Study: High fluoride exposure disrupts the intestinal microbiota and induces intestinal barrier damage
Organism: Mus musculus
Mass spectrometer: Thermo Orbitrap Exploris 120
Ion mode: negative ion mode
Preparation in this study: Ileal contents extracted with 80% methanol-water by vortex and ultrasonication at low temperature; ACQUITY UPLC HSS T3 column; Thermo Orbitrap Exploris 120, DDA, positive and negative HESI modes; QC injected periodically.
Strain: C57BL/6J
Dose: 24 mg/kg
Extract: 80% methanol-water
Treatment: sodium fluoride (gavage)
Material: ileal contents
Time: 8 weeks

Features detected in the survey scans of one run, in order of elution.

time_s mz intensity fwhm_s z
190 395.1312 9.1e5 2 1
191 395.1551 1.3e6 2 1
191 284.1247 6.4e5 3 -
191 222.0767 6.1e5 3 1
191 275.0226 5.0e5 4 1
191 403.1598 6.1e5 2 1
191 351.1192 5.4e5 2 1
192 506.1872 1.2e6 2 1
192 479.1683 1.1e6 2 1
192 158.0819 1.0e6 3 1
192 229.1553 7.3e5 2 1
192 431.1551 7.8e5 2 1
192 243.1457 4.7e5 2 -
192 232.1087 3.9e5 2 -
192 401.1081 3.9e5 2 1
192 293.0999 3.7e5 2 -
193 463.1489 1.3e6 2 1
193 655.3046 4.6e5 2 1
193 258.9913 1.2e6 5 1
193 299.0767 1.0e6 2 1
193 387.0924 8.9e5 2 1
194 303.0617 3.0e6 2 1
194 427.0812 1.0e6 3 1
194 382.1134 6.6e5 2 1
194 313.0549 4.3e5 5 1
194 395.1550 1.3e6 2 1
194 241.1077 1.2e6 2 1
194 227.1034 7.2e5 2 1
194 316.0126 5.0e5 5 -
194 181.0503 5.1e5 3 -
194 389.1811 4.4e5 2 1
194 188.0350 3.9e5 3 1
194 360.1767 1.3e6 2 1
194 519.1435 8.0e5 3 1
194 197.8076 5.6e5 5 -
195 75.0086 1.5e6 5 -
195 451.1354 8.2e5 2 1
195 425.0751 1.8e6 3 1
195 261.1241 6.6e5 2 1
195 216.0874 6.4e5 2 1
195 195.8105 4.1e5 5 -
195 160.8417 1.0e6 6 -
195 162.8387 9.9e5 6 -
195 187.8606 6.4e5 6 -
196 255.0505 4.5e5 2 -
196 583.2599 4.4e5 2 1
196 469.0899 4.8e5 2 1
196 496.1089 3.9e5 2 1
196 87.0086 1.8e6 14 -
196 369.1771 1.3e6 2 1
196 388.1716 2.0e6 2 1
196 500.2352 7.8e5 2 1
196 341.1820 5.8e5 2 1
196 682.3406 4.6e5 3 1
196 727.2348 4.2e5 1 1
196 459.1869 3.8e5 2 -
197 128.0350 6.9e5 2 -
197 275.1034 5.7e5 2 1
197 222.0768 4.5e5 2 1
197 393.0375 4.4e5 2 1
197 403.1963 4.0e5 2 1
197 600.2629 4.0e5 2 1
197 329.0899 3.8e5 2 -
197 356.1082 3.7e5 2 -
197 284.1611 1.1e6 3 1
197 269.1026 8.3e5 3 1
197 315.0956 5.8e5 2 1
197 617.2554 7.8e5 2 1
197 906.4311 4.1e5 2 1
197 290.1141 3.7e5 2 -
198 356.1197 9.0e5 2 1
198 376.1869 4.9e5 3 1
198 425.1416 5.5e5 2 -
198 534.1908 5.3e5 3 1
198 280.0821 4.4e5 2 1
198 418.1718 3.8e5 2 -
198 316.0586 3.7e5 2 -
198 417.1030 2.8e6 2 1
198 284.1247 1.6e6 2 1
198 255.0328 6.3e5 3 1
198 779.3761 4.0e5 3 1
198 316.1871 3.9e5 3 1
198 314.1352 3.9e5 2 -
198 138.0558 3.9e5 2 -
198 182.0455 3.6e5 2 -
199 286.1767 1.7e6 2 1
199 389.1809 1.4e6 4 1
199 265.0747 9.4e5 3 1
199 503.1777 9.3e5 2 1
199 444.2457 3.8e5 2 1
199 365.1446 1.5e6 2 1
199 598.2763 4.6e5 2 1
199 243.1233 4.1e5 2 -
199 590.2591 3.8e5 3 1
199 410.0940 3.8e5 3 -
199 554.2823 1.4e6 4 1
199 243.1710 9.5e5 2 1
199 260.1036 8.3e5 2 1
199 318.1454 5.6e5 2 1
199 431.1187 2.9e6 2 1
199 623.1609 8.2e5 2 1
200 382.1135 1.3e6 2 1
200 447.1137 8.0e5 2 1
200 220.0646 5.4e5 2 -
200 571.3091 4.8e5 2 1
200 261.0876 4.3e5 2 -
200 303.0175 6.3e5 4 1
200 387.1295 3.9e5 2 1
201 193.0537 6.9e5 4 -
201 524.2718 4.1e5 3 1
201 242.0221 3.1e6 2 1
201 269.0410 2.6e6 2 1
201 399.1876 8.4e5 3 1
201 537.1815 8.4e5 2 -
201 137.0241 5.5e5 3 -
201 162.0557 4.2e5 2 -
201 366.8866 1.2e6 2 1
201 413.0985 1.0e6 2 1
201 352.1029 8.1e5 2 1
202 422.1563 1.3e6 2 1
202 391.1234 9.9e5 2 1
202 385.1064 4.1e5 3 1
202 434.1595 3.7e5 2 -
202 243.0870 4.0e5 2 -
202 286.1768 6.2e5 3 1
202 246.0979 4.4e5 2 -
202 417.1759 4.2e5 3 1
202 431.0824 3.8e5 3 1
203 425.1016 3.2e6 3 1
203 275.0226 7.1e5 3 1
203 179.0346 4.0e5 2 -
203 216.1238 4.5e5 2 -
203 242.9965 2.1e6 4 1
203 628.3305 9.1e5 2 1
203 333.0280 7.1e5 3 1
203 514.1562 5.6e5 2 1
203 233.1027 5.1e5 2 -
203 347.0435 4.6e5 3 1
203 188.0925 2.0e6 2 1
203 537.1816 6.5e5 2 1
203 187.8606 6.0e5 13 -
203 241.1190 5.5e5 2 1
204 337.1499 8.4e5 2 1
204 433.2073 7.1e5 3 1
204 356.1818 6.2e5 3 1
204 363.1192 3.7e5 2 1
204 470.2613 7.3e5 2 1
204 253.1077 5.6e5 2 1
204 203.0921 4.8e5 2 -
204 435.1289 1.3e6 2 1
205 230.9965 6.2e5 5 -
205 129.0555 3.2e6 2 -
205 264.9841 2.0e6 3 1
205 87.0086 1.7e6 2 -
205 243.1709 7.3e5 3 1
205 519.1138 5.7e5 2 1
205 555.2209 9.9e5 2 1
205 519.2437 8.0e5 2 1
205 793.2582 4.6e5 2 1
205 529.1920 4.1e5 2 1
205 450.1611 3.8e5 2 1
205 421.1356 2.1e6 2 1
205 582.2395 5.9e5 2 1
205 193.0502 5.8e5 4 -
205 375.1303 5.4e5 2 1
205 246.0979 5.3e5 2 -
206 349.1131 1.8e6 2 1
206 539.2867 1.8e6 2 1
206 415.1601 1.4e6 2 1
206 261.0876 9.1e5 8 1
206 377.1381 6.9e5 2 1
206 220.0611 1.9e6 2 1
206 261.1240 3.7e5 5 1
206 434.2033 4.2e5 2 1
207 359.1701 1.0e6 2 1
207 755.2033 4.3e5 2 1
207 318.1092 4.3e5 2 1
207 514.1560 3.8e5 3 -
207 75.0086 1.5e6 5 -
207 401.1559 9.0e5 2 1
207 371.0974 4.7e5 2 -
207 344.1817 4.5e5 3 1
207 235.0642 4.5e5 9 -
207 389.1808 2.6e6 2 1
207 87.0086 1.7e6 4 -
207 323.1243 8.9e5 2 1
207 327.1080 5.9e5 2 1
207 351.0680 3.0e6 2 1
207 449.1081 1.8e6 2 1
207 587.2337 1.3e6 2 1
208 517.2280 7.5e5 2 1
208 485.2240 7.0e5 2 1
208 397.2447 3.7e5 2 1
208 431.1914 2.8e6 2 1
208 425.1015 2.0e6 3 1
208 553.2049 1.2e6 2 1
208 580.2238 6.4e5 2 1
208 431.0976 9.3e5 2 1
208 469.1917 5.9e5 4 1
208 241.1189 5.8e5 2 1
208 559.2249 4.0e5 2 1
209 197.8076 1.3e6 4 -
209 195.8105 1.0e6 4 -
209 287.1242 6.8e5 2 1
209 199.8046 6.1e5 4 -
209 382.1134 5.7e5 2 1
209 253.0171 5.0e5 3 -
209 189.8577 4.1e5 12 -
209 243.1709 6.9e5 2 1
209 593.1499 6.3e5 3 1
209 302.1505 3.8e5 2 -
209 178.0506 7.9e5 2 -
209 504.1136 5.0e5 2 1
209 259.0753 4.1e5 2 1
210 212.0019 3.1e6 5 1
210 215.0016 3.1e6 10 -
210 565.2130 1.9e6 2 1
210 361.1396 8.7e5 3 -
210 639.1559 8.3e5 2 1
210 412.1097 5.7e5 3 1
210 215.5356 4.4e5 7 -
210 424.1345 4.0e5 2 1
210 557.2933 1.7e6 2 1
210 241.1077 1.0e6 2 1
210 330.2027 4.7e5 2 -
210 300.1349 4.3e5 3 -
210 387.1652 2.9e6 2 1
210 285.1702 2.3e6 2 1
210 491.2655 1.6e6 2 1
210 537.2711 1.4e6 2 1
210 482.2250 4.6e5 3 1
210 527.2423 4.5e5 2 -
210 476.2315 3.8e5 1 1
211 381.0752 2.9e6 3 1
211 165.0190 2.1e6 15 -
211 87.0086 1.7e6 7 -
211 397.1858 1.5e6 2 1
211 365.1808 1.5e6 2 1
211 309.1007 1.4e6 5 1
211 679.2610 5.3e5 2 1
211 535.2401 5.0e5 2 -
211 278.1061 3.7e5 2 -
211 517.1001 3.6e5 3 -
211 991.2434 2.6e6 2 1
211 404.1912 9.7e5 2 1
211 708.1279 4.2e5 2 1
212 447.1539 1.1e6 2 1
212 253.0501 8.3e5 2 1
212 877.2151 6.4e5 2 1
212 357.2132 6.0e5 2 1
212 581.1289 5.9e5 2 1
212 215.5033 5.2e5 11 -
212 245.0120 4.7e5 3 -
212 402.0052 4.0e5 3 -
212 415.1025 4.0e5 2 1
212 473.1659 3.7e5 2 1
212 478.0982 1.9e6 3 1
212 281.1388 1.5e6 2 1
212 399.1652 9.6e5 3 1
212 483.0962 5.6e5 3 1
212 337.1498 5.2e5 2 -
212 609.1452 2.6e6 2 1
212 250.0716 2.3e6 2 1
212 605.2438 8.5e5 2 1
212 203.0921 6.5e5 2 -
213 279.0903 1.4e6 3 1
213 241.1189 1.2e6 2 1
213 158.0819 4.8e5 2 -
213 513.1064 7.2e5 3 1
213 371.2296 5.0e5 2 -
213 172.0976 2.3e6 2 1
213 216.0874 5.0e5 2 -
213 277.1553 4.4e5 2 -
213 481.0897 4.2e5 2 1
213 438.2393 1.8e6 3 1
213 664.2937 1.3e6 2 2
214 157.0503 9.2e5 2 -
214 533.1292 9.1e5 2 1
214 366.1186 3.1e6 2 1
214 75.0086 1.5e6 6 -
214 365.0805 1.1e6 3 1
214 246.0979 4.1e5 2 -
214 230.1394 6.8e5 2 -
214 679.2990 4.7e5 2 2
214 472.2003 2.8e6 2 1
214 499.2191 1.1e6 2 1
214 363.1078 8.8e5 3 -
215 403.1601 1.8e6 4 1
215 435.1405 1.0e6 2 1
215 353.0328 3.6e5 4 -
215 305.1059 7.3e5 3 1
215 261.0877 4.3e5 2 -
215 486.2562 1.7e6 2 1
215 356.1818 5.0e5 3 1
215 491.1760 4.0e5 2 1
216 291.0651 3.3e6 3 1
216 441.1763 4.4e5 2 -
216 459.1289 2.4e6 2 1
216 401.1810 2.1e6 2 1
216 495.1034 9.5e5 2 1
216 365.1961 5.3e5 3 1
216 206.0819 4.6e5 2 -
216 583.2675 9.1e5 2 2
216 243.1234 7.7e5 2 1
216 421.1838 4.8e5 2 1
216 466.2340 2.2e6 2 1
216 213.9634 8.2e5 9 -
216 277.1553 6.4e5 2 1
216 593.1504 5.8e5 3 1
216 158.0819 4.7e5 3 -
217 381.0753 2.8e6 3 1
217 247.1183 1.1e6 2 1
217 565.1193 1.6e6 3 1
217 420.1689 1.5e6 3 -
217 449.2022 7.0e5 3 1
217 489.1978 4.3e5 2 1
217 408.1512 9.7e5 3 1
218 294.0978 9.9e5 3 -
218 473.1087 6.9e5 2 1
218 535.1813 6.3e5 2 1
218 415.1026 1.9e6 2 1
218 655.2886 4.3e5 2 2
218 241.1077 2.0e6 2 1
218 239.0921 1.9e6 2 1
218 565.1916 8.8e5 2 1
218 335.1250 6.6e5 2 1
218 549.2544 5.5e5 2 1
218 241.0284 4.4e5 2 -
218 243.0616 3.8e5 20 -
219 230.1030 1.5e6 2 1
219 651.2820 7.2e5 2 2
219 609.1456 6.2e5 2 1
219 192.0662 6.0e5 2 -
219 399.1653 4.0e5 2 -
219 433.1133 3.8e5 2 -
219 347.1340 1.4e6 2 1
219 535.1087 1.1e6 3 1
219 633.2925 1.1e6 2 2
219 674.2848 9.3e5 2 2
219 72.9224 9.1e5 2 -
219 685.2994 6.9e5 4 2
219 72.9782 6.0e5 2 -
219 275.1033 5.4e5 2 -
219 514.2838 2.5e6 3 1
219 237.0798 1.4e6 7 1
219 467.1665 1.3e6 2 1
219 387.0925 1.1e6 2 1
219 217.1077 5.9e5 2 -
219 418.0594 3.9e5 2 -
219 516.2627 3.8e5 4 1
220 380.1740 1.4e6 3 1
220 364.1784 4.0e5 2 1
220 648.2991 2.7e6 2 2
220 307.1216 1.2e6 3 1
220 495.1185 8.5e5 7 1
220 448.2004 7.5e5 3 -
221 461.1082 7.2e5 3 1
221 259.1546 4.5e5 3 -
221 121.0293 1.0e6 3 1
221 401.1810 8.9e5 2 1
221 261.1339 8.1e5 3 1
221 227.1285 7.4e5 3 -
221 321.1008 4.5e5 5 -
221 172.0976 1.1e6 2 1
221 642.2944 5.0e5 2 -
221 508.2213 3.9e5 2 1
221 392.1375 8.2e5 3 1
222 307.0851 5.8e5 4 -
222 604.2729 4.4e5 3 2
222 435.2233 3.8e5 3 -
222 405.1720 3.8e5 3 -
222 457.1133 2.5e6 2 1
222 283.0607 2.4e6 2 1
222 503.1190 1.1e6 2 1
222 537.0798 8.1e5 2 1
222 241.1077 8.1e5 2 1
222 487.1243 5.3e5 2 1
222 349.1496 2.2e6 2 1
222 206.0819 1.9e6 2 1
222 633.2937 1.2e6 2 2
222 207.0694 1.1e6 4 1
222 241.0713 7.9e5 4 -
222 278.0666 6.4e5 4 1
222 564.0990 4.8e5 2 -
222 501.1032 4.8e5 2 1
223 637.1769 3.8e5 3 -
224 173.0816 2.2e6 2 1
224 399.1652 1.5e6 2 1
224 570.2553 9.2e5 2 -
224 664.2938 5.5e5 2 2
224 298.0418 4.1e5 4 -
224 431.0974 2.8e6 2 1
224 494.0931 2.7e6 2 1
224 641.2909 2.6e6 2 2
224 269.0450 1.3e6 2 1
224 293.1058 1.3e6 3 1
224 768.3196 1.2e6 2 2
224 909.2079 1.2e6 1 1
224 369.1116 1.0e6 3 -
224 552.2663 1.0e6 2 2
